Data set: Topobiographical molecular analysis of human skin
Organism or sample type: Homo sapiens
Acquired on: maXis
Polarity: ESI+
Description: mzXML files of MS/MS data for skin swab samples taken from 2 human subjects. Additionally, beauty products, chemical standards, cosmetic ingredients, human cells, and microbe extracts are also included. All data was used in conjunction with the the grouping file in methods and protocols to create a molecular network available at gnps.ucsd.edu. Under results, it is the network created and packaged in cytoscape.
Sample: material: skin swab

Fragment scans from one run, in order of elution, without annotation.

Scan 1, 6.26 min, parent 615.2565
337.1036; 100 / 338.1075; 23 / 437.2040; 13 / 301.1422; 8 / 337.2326; 5 / 382.2070; 4
339.1103; 4 / 154.0540; 4 / 613.3504; 4 / 302.1411; 4 / 315.1117; 4 / 335.6954; 4
439.3633; 3 / 369.2292; 3 / 479.7281; 3 / 247.0893; 3 / 352.2094; 3 / 381.1610; 3
401.1942; 3 / 177.0895; 3 / 412.3454; 3 / 559.3792; 3

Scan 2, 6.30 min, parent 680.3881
365.1349; 100 / 337.1045; 74 / 680.3929; 23 / 366.1328; 17 / 338.1053; 17 / 677.4498; 12
193.0939; 10 / 678.5019; 10 / 199.1187; 10 / 205.1962; 9 / 307.2592; 9 / 677.3292; 9
115.0488; 9 / 231.1258; 9 / 142.0977; 9 / 224.0542; 9 / 359.2139; 9 / 677.3923; 9
138.0926; 8 / 197.1262; 8 / 334.1563; 8 / 612.7723; 8

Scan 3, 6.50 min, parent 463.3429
454.8297; 100 / 463.3388; 81 / 455.3316; 52 / 133.0854; 45 / 461.8371; 37 / 457.3071; 36
455.8360; 33 / 461.2851; 29 / 362.2256; 26 / 177.1125; 25 / 371.2264; 24 / 221.1424; 23
457.8047; 19 / 276.1490; 18 / 370.7335; 18 / 362.7229; 17 / 373.2131; 15 / 265.1732; 14
424.1447; 14 / 191.1098; 13 / 320.6913; 13 / 317.6969; 12

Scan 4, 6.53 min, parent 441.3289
340.2085; 100 / 432.8173; 91 / 421.3495; 61 / 438.3786; 45 / 439.3855; 44 / 340.7126; 41
439.8164; 39 / 439.2610; 38 / 433.3107; 37 / 316.1818; 31 / 422.3575; 31 / 435.2920; 29
413.7796; 26 / 257.2453; 24 / 377.2312; 24 / 434.8199; 24 / 435.7935; 24 / 124.0800; 23
221.1439; 22 / 248.1247; 22 / 136.9361; 21 / 327.7110; 21

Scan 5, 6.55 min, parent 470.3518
461.8361; 100 / 464.3144; 65 / 470.3499; 58 / 462.3406; 45 / 462.8406; 22 / 362.7278; 18
464.8140; 18 / 373.2153; 16 / 465.3200; 15 / 133.0876; 14 / 323.2303; 12 / 433.1054; 11
131.0723; 11 / 441.9341; 11 / 102.0663; 10 / 261.0958; 10 / 425.3452; 10 / 467.9436; 10
276.1720; 10 / 362.2255; 10 / 427.6856; 10 / 463.3830; 10

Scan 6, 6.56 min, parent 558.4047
558.4007; 100 / 550.8916; 16 / 549.8865; 16 / 552.3651; 11 / 133.0848; 10 / 550.3925; 8
552.8716; 6 / 102.0704; 6 / 144.0764; 5 / 556.4393; 5 / 377.2159; 5 / 134.0883; 5
298.1664; 5 / 177.1102; 5 / 551.4047; 4 / 379.1762; 4 / 319.2225; 3 / 541.8706; 3
542.3428; 3 / 550.9984; 3 / 111.0725; 3 / 195.1159; 3

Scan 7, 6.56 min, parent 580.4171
580.4136; 100 / 133.0872; 16 / 572.4044; 16 / 571.9038; 13 / 577.4271; 10 / 481.3188; 8
574.3841; 8 / 572.9130; 7 / 371.2544; 6 / 333.1918; 6 / 117.0997; 5 / 569.3022; 5
169.8423; 5 / 184.2166; 5 / 295.7088; 5 / 320.1752; 5 / 480.2856; 5 / 144.0764; 5
537.2247; 5 / 559.6989; 5 / 577.3370; 5 / 124.0800; 5

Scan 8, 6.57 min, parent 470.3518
470.3490; 100 / 461.8361; 57 / 462.3391; 53 / 370.7321; 27 / 373.2085; 24 / 464.3141; 22
462.8376; 19 / 371.2382; 18 / 373.7200; 18 / 362.7306; 17 / 177.1129; 15 / 464.8221; 15
453.3071; 12 / 312.7479; 10 / 407.9123; 10 / 381.2115; 10 / 365.2758; 9 / 428.7553; 9
241.1778; 9 / 277.1740; 9 / 363.2268; 9 / 320.7446; 8

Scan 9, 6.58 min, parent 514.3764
514.3776; 100 / 505.8633; 54 / 506.3675; 25 / 414.7619; 17 / 417.2389; 13 / 508.3380; 13
133.0848; 11 / 506.8653; 11 / 508.8382; 9 / 507.3673; 8 / 124.0813; 7 / 406.2602; 6
509.3419; 6 / 512.4176; 6 / 415.2610; 6 / 177.1118; 5 / 102.0653; 5 / 417.7370; 5
489.0392; 5 / 419.2278; 4 / 391.2136; 4 / 407.7596; 4

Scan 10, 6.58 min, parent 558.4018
558.4031; 100 / 556.4415; 52 / 133.0847; 19 / 550.3937; 15 / 549.8851; 13 / 552.3633; 13
458.7941; 12 / 556.8634; 9 / 539.4167; 8 / 175.0966; 7 / 552.8740; 6 / 163.0751; 6
102.0683; 6 / 317.7038; 5 / 505.3440; 5 / 178.1260; 5 / 124.0800; 5 / 144.0763; 5
271.2381; 5 / 406.2675; 5 / 550.9029; 5 / 135.1089; 4

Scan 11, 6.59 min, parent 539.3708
536.3874; 100 / 539.3710; 84 / 536.8887; 76 / 528.3820; 53 / 527.8765; 48 / 530.3568; 32
537.3870; 30 / 133.0846; 22 / 243.1526; 18 / 439.2556; 16 / 519.8651; 15 / 528.8806; 15
530.8560; 14 / 436.7783; 14 / 450.2780; 12 / 177.1129; 11 / 531.3498; 10 / 265.1630; 10
450.7758; 9 / 537.3389; 9 / 514.8590; 8 / 537.6025; 8

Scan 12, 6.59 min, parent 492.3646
492.3629; 100 / 483.8509; 67 / 484.3526; 46 / 486.3306; 21 / 484.8552; 11 / 395.2251; 9
133.0839; 9 / 384.7356; 9 / 392.7527; 8 / 393.2516; 8 / 177.1116; 8 / 384.2281; 7
243.1526; 7 / 254.1456; 7 / 221.1382; 6 / 486.8263; 6 / 271.2622; 5 / 489.3715; 5
461.7750; 5 / 321.2523; 4 / 102.0684; 4 / 232.1297; 4

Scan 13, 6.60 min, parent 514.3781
514.3769; 100 / 505.8626; 49 / 512.4186; 36 / 506.3663; 32 / 508.3392; 18 / 495.3901; 17
417.2359; 14 / 133.0852; 12 / 506.8658; 11 / 406.2451; 7 / 221.1396; 6 / 509.3483; 5
508.8450; 5 / 333.1836; 5 / 177.1103; 5 / 131.0700; 4 / 408.8082; 4 / 364.8275; 4
301.1077; 4 / 495.3380; 4 / 507.9844; 4 / 279.7219; 3

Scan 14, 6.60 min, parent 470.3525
461.8374; 100 / 470.3520; 90 / 462.3403; 82 / 464.3120; 46 / 464.8190; 22 / 371.2396; 21
370.7372; 20 / 373.2090; 18 / 133.0855; 15 / 177.1093; 13 / 362.2210; 12 / 321.2539; 10
468.3866; 10 / 373.7084; 9 / 451.3649; 9 / 452.3672; 9 / 463.3337; 9 / 289.1606; 9
363.2278; 9 / 463.8452; 8 / 290.2283; 8 / 428.2737; 8

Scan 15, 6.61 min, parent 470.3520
470.3527; 100 / 461.8370; 96 / 468.3875; 67 / 462.3376; 57 / 464.3151; 40 / 451.3616; 32
373.2129; 25 / 464.8173; 25 / 370.7355; 24 / 452.3661; 16 / 462.8397; 15 / 362.2175; 14
133.0838; 13 / 177.1088; 10 / 265.1686; 9 / 362.7244; 8 / 276.1572; 7 / 453.3274; 7
102.0683; 7 / 117.0929; 6 / 232.1239; 6 / 124.0823; 6

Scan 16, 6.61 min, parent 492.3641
492.3646; 100 / 483.8516; 91 / 484.3513; 37 / 486.3253; 32 / 484.8521; 25 / 486.8318; 24
489.3585; 11 / 395.2256; 11 / 133.0856; 10 / 392.7541; 8 / 309.1857; 8 / 487.3291; 8
475.8406; 8 / 364.7753; 7 / 384.2385; 7 / 385.2278; 7 / 177.1117; 7 / 365.2794; 7
395.7278; 7 / 333.1921; 6 / 485.8597; 6 / 393.2474; 6

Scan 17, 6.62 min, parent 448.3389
439.8238; 100 / 442.3027; 37 / 448.3365; 35 / 351.1982; 30 / 440.3253; 26 / 133.0850; 25
431.3112; 22 / 442.8065; 17 / 440.8255; 14 / 348.7213; 12 / 340.7087; 10 / 351.7119; 10
340.2093; 9 / 431.8132; 9 / 445.3479; 8 / 199.1270; 8 / 349.2291; 8 / 221.1373; 8
349.7321; 7 / 421.3320; 7 / 210.1116; 6 / 377.2181; 6

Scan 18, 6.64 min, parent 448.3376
439.8223; 100 / 442.8005; 51 / 442.3012; 49 / 440.3237; 34 / 351.2008; 33 / 448.3365; 31
340.2091; 28 / 440.8308; 20 / 348.7237; 20 / 349.2247; 13 / 351.7025; 13 / 320.7586; 11
443.2964; 11 / 155.0970; 9 / 445.3742; 9 / 340.7094; 8 / 431.3176; 8 / 254.1449; 8
177.1143; 8 / 445.3387; 8 / 431.8069; 7 / 178.1154; 7

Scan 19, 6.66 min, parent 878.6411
878.6390; 100 / 861.6176; 7 / 876.5570; 4 / 862.6196; 4 / 371.1086; 3 / 795.5307; 3
875.5392; 3 / 218.1093; 3 / 485.3003; 3 / 492.3157; 3 / 163.0250; 2 / 316.1888; 2
441.2767; 2 / 363.3099; 2 / 465.3235; 2 / 576.9268; 2 / 710.6653; 2 / 97.0987; 2
182.1070; 2 / 271.2610; 2 / 391.2017; 2 / 731.5293; 2

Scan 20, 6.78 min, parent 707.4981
707.4914; 100 / 704.5414; 13 / 703.5395; 10 / 365.1360; 7 / 705.5407; 5 / 686.5063; 3
687.5132; 3 / 223.1325; 2 / 221.1372; 2 / 366.1451; 2 / 704.4463; 2 / 177.1071; 1
505.3067; 1 / 177.1615; 1 / 267.1866; 1 / 391.2529; 1 / 451.2150; 1 / 632.2215; 1
688.5249; 1 / 129.0656; 1 / 133.0895; 1 / 206.9771; 1

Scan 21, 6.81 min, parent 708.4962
708.4939; 100 / 365.1363; 15 / 705.5405; 8 / 704.5421; 6 / 334.0872; 4 / 133.0853; 4
169.0892; 4 / 226.9532; 4 / 366.1411; 4 / 106.0371; 4 / 389.1755; 4 / 391.1980; 3
413.1451; 3 / 470.1698; 3 / 632.3317; 3 / 665.5743; 3 / 219.0412; 3 / 372.1245; 3
521.4395; 3 / 705.4111; 3 / 437.3352; 3 / 301.2023; 3

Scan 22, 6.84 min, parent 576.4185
576.4168; 100 / 574.4505; 7 / 337.0999; 6 / 574.3734; 6 / 161.1369; 5 / 565.2911; 4
335.2000; 4 / 337.8918; 4 / 555.2908; 4 / 261.1112; 4 / 159.1116; 4 / 359.2062; 4
305.1613; 3 / 348.3951; 3 / 523.2842; 3 / 540.4136; 3 / 557.4219; 3 / 573.4772; 3
365.1354; 3 / 556.4478; 3 / 574.7425; 3 / 413.3953; 3

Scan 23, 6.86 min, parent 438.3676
239.1492; 100 / 421.3516; 47 / 133.0860; 28 / 422.3546; 17 / 240.1517; 10 / 177.1130; 7
183.2092; 6 / 221.1391; 5 / 195.1260; 4 / 241.1558; 3 / 423.3625; 3 / 315.2843; 2
134.0885; 2 / 127.1476; 2 / 151.0932; 2

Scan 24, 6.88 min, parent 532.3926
532.3903; 100 / 529.3688; 10 / 94.0762; 9 / 165.1286; 8 / 379.7183; 8 / 142.0905; 8
175.1455; 8 / 205.9458; 7 / 441.2238; 7 / 529.4490; 7 / 158.9662; 7 / 226.9501; 6
252.9489; 6 / 257.1624; 6 / 285.2219; 6

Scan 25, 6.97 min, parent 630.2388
630.2407; 100 / 261.1147; 32 / 614.7567; 20 / 445.7033; 18 / 595.4294; 18 / 189.1604; 16
461.0615; 16 / 481.0915; 16 / 549.3376; 16 / 628.4896; 16 / 171.1168; 16 / 243.1111; 16
449.1645; 16

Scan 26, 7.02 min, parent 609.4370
609.4380; 100 / 395.3702; 18 / 396.3663; 9 / 601.9245; 9 / 601.4202; 9 / 221.1176; 8
603.4054; 8 / 603.8985; 8 / 105.0331; 8 / 163.0751; 8 / 252.1686; 7 / 102.0684; 7
169.0763; 7 / 561.4830; 7 / 404.7422; 6 / 603.2079; 6 / 116.0811; 6 / 442.7997; 6
330.8499; 5 / 395.4288; 5 / 589.4150; 5 / 135.0928; 5

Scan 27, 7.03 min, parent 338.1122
338.1083; 100 / 105.0342; 30 / 336.2201; 27 / 185.1028; 26 / 158.9938; 23 / 91.0541; 22
177.0107; 21

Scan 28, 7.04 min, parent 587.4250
587.4238; 100 / 578.9144; 42 / 133.0863; 16 / 579.4103; 10 / 585.3741; 9 / 581.8999; 8
111.1165; 7 / 585.4594; 7 / 573.4036; 6 / 583.4979; 6 / 102.0663; 6 / 115.0872; 6
355.2533; 6 / 389.1324; 6 / 448.3059; 6 / 579.2984; 6 / 124.0867; 6 / 227.1360; 6
271.1368; 6 / 581.3909; 6 / 365.1362; 6 / 582.3881; 6

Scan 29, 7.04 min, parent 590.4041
587.9281; 100 / 587.4229; 63 / 590.4050; 61 / 588.4297; 32 / 587.3625; 19 / 571.3726; 18
472.7947; 17 / 578.9049; 17 / 337.1010; 16 / 581.4008; 15 / 582.3875; 14 / 579.4162; 12
117.0901; 12 / 436.0524; 12 / 579.9130; 12 / 328.2081; 11 / 530.8386; 11 / 232.1312; 10
588.8554; 10 / 177.1140; 10 / 587.9969; 10 / 579.7148; 9

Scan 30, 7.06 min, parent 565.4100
565.4111; 100 / 556.8971; 42 / 557.3969; 24 / 133.0869; 19 / 559.3702; 14 / 337.1064; 9
557.8979; 9 / 177.1095; 8 / 333.1900; 8 / 563.8762; 7 / 396.2751; 7 / 558.4058; 7
421.1525; 6 / 113.0994; 6 / 450.2778; 6 / 246.0714; 5 / 286.2738; 5 / 352.7504; 5
264.1985; 5 / 285.2823; 5 / 295.6813; 5 / 510.0027; 5

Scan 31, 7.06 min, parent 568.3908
565.9116; 100 / 565.4115; 91 / 568.3896; 80 / 559.3816; 35 / 566.4130; 29 / 557.3996; 25
556.8953; 23 / 133.0837; 20 / 177.1116; 18 / 375.2007; 17 / 377.2209; 15 / 559.8717; 15
327.7542; 13 / 254.1392; 12 / 557.9041; 12 / 221.1414; 12 / 549.0117; 12 / 558.8898; 12
565.2863; 12 / 134.0940; 11 / 261.1060; 11 / 391.7367; 11

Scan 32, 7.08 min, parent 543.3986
543.3979; 100 / 534.8862; 46 / 535.8824; 18 / 535.3854; 17 / 537.3620; 16 / 339.7212; 8
537.8672; 7 / 536.3860; 6 / 178.1118; 6 / 541.4390; 6 / 540.4431; 6 / 221.1410; 5
102.0722; 5 / 254.1454; 5 / 395.7367; 5 / 144.0786; 4 / 188.1063; 4 / 482.3394; 4
509.9941; 4 / 227.1386; 4 / 526.8647; 4 / 538.0123; 4

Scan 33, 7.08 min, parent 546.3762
546.3790; 100 / 543.3986; 82 / 543.8997; 81 / 544.4008; 74 / 534.8835; 54 / 537.3677; 48
535.3835; 46 / 537.8636; 37 / 536.3893; 26 / 436.7641; 22 / 535.8788; 19 / 233.0819; 18
333.1861; 17 / 337.1035; 16 / 297.2250; 15 / 540.9137; 14 / 199.1268; 13 / 319.2505; 13
465.2288; 13 / 435.3628; 12 / 503.3477; 12 / 111.0744; 12

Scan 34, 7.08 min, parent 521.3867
521.3839; 100 / 513.3705; 58 / 512.8683; 52 / 515.3457; 30 / 133.0865; 29 / 513.8748; 20
515.8511; 18 / 514.3781; 12 / 199.1268; 11 / 208.1427; 11 / 177.0955; 11 / 210.1150; 10
406.2527; 10 / 372.2890; 9 / 308.2213; 9 / 332.8777; 9 / 333.0047; 9 / 415.2593; 9
416.3148; 9 / 513.9206; 9 / 516.3498; 9 / 127.1460; 8

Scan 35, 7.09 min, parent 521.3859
521.3869; 100 / 512.8699; 57 / 513.3737; 43 / 515.3473; 22 / 515.8429; 17 / 133.0877; 11
513.8713; 11 / 514.3746; 10 / 414.7576; 10 / 305.7445; 7 / 421.2418; 6 / 337.0987; 5
407.2494; 5 / 417.2358; 5 / 516.3501; 5 / 512.9979; 4 / 124.0798; 4 / 493.3436; 4
505.8619; 4 / 349.7739; 4 / 510.0516; 4 / 202.0467; 4

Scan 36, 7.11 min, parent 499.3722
499.3716; 100 / 490.8590; 71 / 491.3611; 48 / 493.3369; 34 / 491.8569; 23 / 493.8383; 21
133.0855; 17 / 317.6994; 11 / 392.7508; 11 / 492.3575; 8 / 124.0799; 8 / 221.1390; 8
494.3423; 8 / 177.1112; 7 / 384.7341; 6 / 111.0724; 5 / 285.2834; 5 / 175.0980; 5
331.2366; 5 / 377.2252; 5 / 210.1208; 5 / 349.7767; 5

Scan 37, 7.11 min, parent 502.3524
491.3578; 100 / 502.3506; 76 / 493.3353; 67 / 490.8597; 66 / 499.3681; 62 / 491.8611; 57
499.8703; 52 / 493.8399; 39 / 133.0848; 24 / 500.3685; 23 / 395.2284; 18 / 494.3386; 17
392.7456; 16 / 492.3596; 16 / 254.1340; 14 / 330.2351; 14 / 378.2047; 14 / 393.2613; 12
177.1083; 12 / 384.7313; 12 / 329.3026; 10 / 349.7757; 10

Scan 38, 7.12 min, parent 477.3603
468.8438; 100 / 477.3555; 77 / 469.3444; 46 / 471.8220; 33 / 471.3294; 30 / 133.0877; 25
469.8479; 25 / 470.3438; 24 / 177.1121; 18 / 362.2279; 16 / 241.2485; 14 / 372.2737; 11
221.1420; 10 / 317.6823; 10 / 457.7972; 10 / 210.1208; 10 / 371.7331; 10 / 390.8516; 10
417.2323; 10 / 108.0756; 9 / 266.1831; 9 / 358.7765; 9

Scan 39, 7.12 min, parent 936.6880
936.6801; 100 / 919.6517; 8 / 395.3572; 6 / 266.1682; 5 / 337.1099; 5 / 381.2188; 5
329.3108; 4 / 133.0874; 4 / 223.1561; 4 / 255.9744; 4 / 261.0602; 4 / 286.2838; 4
920.6793; 4 / 661.4028; 4 / 922.6737; 4 / 934.6018; 3

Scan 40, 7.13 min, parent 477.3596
468.8452; 100 / 477.3583; 66 / 469.3459; 53 / 471.3222; 36 / 469.8460; 21 / 471.8228; 21
470.3567; 10 / 373.2133; 9 / 133.0862; 8 / 362.2224; 8 / 329.3006; 7 / 285.2765; 6
317.6993; 6 / 472.3290; 6 / 370.7363; 6 / 199.1273; 4 / 221.1369; 4 / 374.2630; 4
469.2822; 4 / 371.1970; 4 / 461.3353; 4 / 265.1626; 4

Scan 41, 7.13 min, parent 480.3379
480.3333; 100 / 469.3465; 90 / 468.8431; 84 / 471.3228; 81 / 471.8246; 59 / 477.3556; 56
477.8659; 44 / 133.0881; 37 / 469.8555; 36 / 373.2151; 27 / 472.3240; 21 / 349.7771; 20
478.3607; 19 / 370.7357; 16 / 373.7129; 15 / 374.2587; 14 / 413.2987; 14 / 276.1489; 13
320.6877; 12 / 232.1415; 11 / 465.3742; 11 / 266.1672; 10

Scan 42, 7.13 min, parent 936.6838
936.6819; 100 / 919.6583; 14 / 169.1021; 10 / 920.6743; 8 / 339.2455; 7 / 371.1779; 7
666.9959; 7 / 902.9280; 7 / 307.2348; 6 / 365.1445; 6 / 578.3894; 6 / 371.2200; 6
221.1324; 6 / 661.4019; 5 / 921.6598; 5

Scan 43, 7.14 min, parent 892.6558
892.6559; 100 / 875.6295; 12 / 876.6454; 5 / 133.0876; 4 / 309.1908; 4 / 877.6304; 3
219.1295; 3 / 210.1557; 3 / 888.5105; 3 / 365.1505; 3 / 765.3430; 3 / 89.0609; 3
164.0804; 3 / 220.1254; 3 / 177.1114; 2 / 570.7168; 2 / 741.5281; 2 / 746.3326; 2
551.7547; 2 / 221.1345; 2 / 878.6343; 2 / 395.3653; 2

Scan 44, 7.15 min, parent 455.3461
446.8314; 100 / 455.3443; 62 / 449.3099; 54 / 447.3302; 49 / 447.8350; 35 / 449.8114; 33
177.1123; 14 / 450.3087; 14 / 285.2768; 13 / 133.0847; 11 / 340.2135; 10 / 438.3225; 9
349.2210; 9 / 351.1982; 8 / 296.2013; 8 / 221.1413; 8 / 330.2353; 7 / 438.8213; 7
448.3364; 6 / 218.9264; 6 / 265.1625; 5 / 317.7215; 5

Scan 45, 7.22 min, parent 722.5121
722.5114; 100 / 718.5586; 9 / 719.5599; 7 / 675.9344; 5 / 121.1017; 5 / 227.0580; 5
527.3583; 5 / 718.6466; 5 / 201.0028; 5 / 266.1251; 5 / 297.0849; 5 / 112.0469; 5
233.0772; 5 / 382.2215; 4 / 287.1493; 4 / 320.7411; 4 / 337.0956; 4 / 371.9137; 4
703.5498; 4 / 263.9370; 4 / 331.1646; 4 / 354.2309; 4

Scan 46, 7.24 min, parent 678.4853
678.4856; 100 / 365.1350; 63 / 337.1025; 27 / 674.5258; 20 / 169.0754; 11 / 366.1434; 11
259.1112; 11 / 675.5229; 10 / 370.2364; 8 / 339.1175; 7 / 616.4645; 7 / 299.2100; 7
329.2133; 7 / 228.1830; 7 / 612.8219; 7 / 131.0860; 6 / 193.1050; 6 / 288.1779; 6
126.0635; 6 / 255.1421; 6 / 338.0973; 6 / 354.3396; 6

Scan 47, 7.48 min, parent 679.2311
365.1345; 100 / 337.1048; 48 / 366.1400; 23 / 338.1120; 16 / 677.4471; 11 / 217.0474; 9
278.1310; 9 / 358.2417; 9 / 367.1295; 8 / 637.2968; 8 / 119.0862; 7 / 169.0708; 7
338.8897; 7 / 465.3144; 7 / 617.2037; 7 / 677.3643; 5

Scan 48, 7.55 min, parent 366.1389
366.1387; 100 / 107.9661; 14 / 133.0875; 10 / 243.1051; 10 / 197.0200; 9 / 101.9478; 8
181.9327; 8 / 213.2218; 8 / 253.8889; 8

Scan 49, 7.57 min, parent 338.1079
338.1070; 100 / 195.2187; 13 / 151.1486; 13 / 158.9312; 13 / 211.2466; 12 / 298.6874; 12

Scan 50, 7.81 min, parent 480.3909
435.3698; 100 / 480.3883; 93 / 239.1516; 83 / 436.3688; 44 / 125.0919; 36 / 347.3234; 31
240.1506; 29 / 245.1429; 27 / 171.1013; 26 / 172.0179; 26 / 239.2379; 25 / 477.3314; 25
177.1174; 24 / 227.0489; 24 / 334.0398; 24 / 430.7913; 24 / 95.9638; 23 / 227.1238; 23
434.8904; 23 / 189.1114; 20 / 435.8232; 15

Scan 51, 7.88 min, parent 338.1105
338.1064; 100 / 184.8919; 23 / 306.6914; 23 / 156.9971; 22 / 203.0034; 19

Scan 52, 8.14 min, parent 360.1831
163.0753; 100 / 105.0336; 30 / 107.9640; 10 / 297.3041; 8 / 316.2914; 8 / 146.0759; 6
165.0878; 6 / 357.2719; 6 / 164.0750; 5

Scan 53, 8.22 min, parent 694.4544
694.4556; 100 / 505.3526; 27 / 331.2042; 22 / 239.2425; 21 / 434.3058; 20 / 485.3353; 20
359.2588; 18 / 381.1095; 18 / 137.1083; 17 / 211.0990; 17 / 277.9191; 17 / 692.4378; 16
691.4592; 14

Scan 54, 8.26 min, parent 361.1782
163.0750; 100 / 105.0340; 14 / 106.0390; 14 / 107.9681; 6 / 164.0814; 5

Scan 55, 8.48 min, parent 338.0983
251.0995; 100 / 288.2791; 90

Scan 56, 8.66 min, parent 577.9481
569.4344; 100 / 577.9482; 91 / 568.9302; 90 / 569.9342; 37 / 571.4127; 35 / 337.1033; 26
231.1942; 21 / 571.9086; 21 / 115.1118; 13 / 239.2394; 13 / 261.1214; 13 / 306.2282; 13
367.1285; 13 / 530.9114; 13 / 175.1297; 13 / 214.1547; 13 / 349.2714; 13 / 385.8368; 13
572.3990; 13 / 428.2982; 12 / 338.1130; 11 / 565.7543; 11

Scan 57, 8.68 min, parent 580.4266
577.9496; 100 / 580.4243; 97 / 577.4461; 74 / 578.4488; 58 / 568.9274; 39 / 569.4376; 36
571.4069; 21 / 115.1137; 18 / 173.1544; 18 / 269.7242; 17 / 571.9149; 16 / 231.1969; 14
250.2074; 13 / 359.7642; 12 / 571.7526; 12 / 255.9428; 11 / 270.2306; 11 / 330.7450; 11
578.9168; 11 / 299.2506; 10 / 243.9460; 10 / 305.2064; 10

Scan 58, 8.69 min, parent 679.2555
365.1356; 100 / 337.1033; 54 / 366.1389; 33 / 495.2641; 16 / 367.1439; 13 / 551.3248; 13
663.4581; 13 / 607.3922; 12 / 664.4600; 11 / 338.1079; 11 / 501.9130; 8 / 281.1403; 8
366.3633; 8 / 181.9542; 7 / 213.2015; 7 / 427.1307; 7 / 390.1958; 7 / 633.0668; 7
243.8528; 7 / 351.2473; 7 / 383.1276; 7 / 545.8580; 7

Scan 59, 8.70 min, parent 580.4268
577.9479; 100 / 580.4261; 71 / 568.9340; 43 / 173.1526; 41 / 578.4540; 41 / 577.4487; 32
298.7366; 28 / 569.9276; 21 / 571.4056; 21 / 269.7164; 17 / 569.4465; 16 / 231.1967; 16
568.8514; 14 / 447.9003; 13 / 187.0364; 12 / 115.1094; 12 / 389.7757; 11 / 327.7650; 10
366.1578; 10 / 424.3534; 10 / 193.1330; 10 / 299.2338; 10

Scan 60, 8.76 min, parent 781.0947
781.0963; 100 / 173.1532; 48 / 337.1055; 28 / 117.0911; 26 / 231.1949; 23 / 118.0905; 21
116.0812; 20 / 174.1491; 15 / 115.0745; 14 / 232.2013; 13 / 272.1986; 13 / 348.2878; 13
370.0336; 13 / 744.6719; 13 / 773.9036; 13 / 216.1643; 12 / 243.9368; 12 / 411.8048; 12
613.4742; 12 / 773.5386; 12 / 157.1218; 12 / 185.1354; 12

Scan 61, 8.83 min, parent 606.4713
606.4664; 100 / 598.4564; 19 / 597.9567; 17 / 173.1599; 13 / 423.3596; 13 / 598.9554; 11
209.1221; 9 / 349.2566; 9 / 291.2164; 9 / 269.7284; 8 / 327.7636; 7 / 429.9622; 7
597.8531; 7 / 278.0982; 6 / 287.1289; 6 / 525.8113; 6 / 601.4332; 6 / 394.3303; 6
117.0921; 6 / 132.9912; 6 / 289.2282; 6 / 311.2272; 6

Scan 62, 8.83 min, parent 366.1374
366.1388; 100 / 243.1028; 17 / 245.0651; 13 / 346.2386; 11 / 151.0972; 10 / 184.8864; 10
254.8688; 10 / 101.0585; 10 / 133.0990; 10 / 163.0682; 10 / 169.1900; 10 / 258.0527; 10

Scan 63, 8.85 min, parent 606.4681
606.4681; 100 / 597.9514; 42 / 598.4621; 28 / 598.9531; 18 / 173.1539; 14 / 599.4628; 13
269.7159; 12 / 251.1865; 10 / 600.4302; 10 / 601.4448; 9 / 117.0911; 9 / 289.2374; 8
193.1465; 7 / 427.3120; 7 / 328.2696; 6 / 533.3705; 6 / 269.1926; 6 / 388.2782; 6
115.1131; 5 / 231.2013; 5 / 270.2214; 5 / 299.2514; 5
